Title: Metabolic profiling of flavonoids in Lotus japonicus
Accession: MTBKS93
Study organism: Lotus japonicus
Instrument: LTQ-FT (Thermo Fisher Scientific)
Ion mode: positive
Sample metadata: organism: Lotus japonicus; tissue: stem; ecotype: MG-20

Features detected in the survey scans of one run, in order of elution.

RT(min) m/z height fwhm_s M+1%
8.89 376.0378 3.6e4 12 -
8.89 249.2058 2.7e4 7 -
8.89 266.2323 1.8e4 3 -
8.93 381.0814 4.7e4 3 -
8.95 380.0312 4.2e4 3 -
8.95 266.2321 1.8e4 4 -
8.98 378.0350 3.6e4 13 -
8.98 249.2057 2.4e4 3 -
9.00 266.2323 2.2e4 6 -
9.04 380.0319 4.2e4 3 -
9.06 381.0797 5.0e4 3 -
9.08 249.2058 2.7e4 6 -
9.09 810.3916 2.5e4 3 -
9.11 360.1499 1.5e4 13 -
9.13 365.1052 5.1e4 3 -
9.13 1139.6022 3.6e4 3 -
9.13 381.1325 3.4e4 3 -
9.15 381.0806 5.6e4 3 -
9.16 266.2324 1.9e4 8 -
9.19 376.0379 3.4e4 15 -
9.19 249.2058 2.7e4 8 -
9.22 378.0349 3.2e4 6 -
9.24 381.0778 5.3e4 3 -
9.27 378.0350 3.2e4 4 21
9.28 561.8394 2.9e4 51 -
9.30 360.1499 1.7e4 11 -
9.31 249.2058 2.3e4 6 -
9.39 1140.5983 2.9e4 6 -
9.42 249.2058 2.7e4 8 -
9.44 378.0349 3.6e4 9 -
9.45 360.1498 1.6e4 7 -
9.46 1139.6071 4.7e4 7 -
9.48 365.1051 6.0e4 3 -
9.53 378.0349 3.4e4 48 -
9.53 249.2058 2.5e4 8 -
9.54 381.0772 2.2e4 3 -
9.55 266.2323 1.5e4 4 -
9.56 1139.6048 4.3e4 3 -
9.60 266.2322 1.8e4 3 -
9.61 1139.6093 3.9e4 5 58
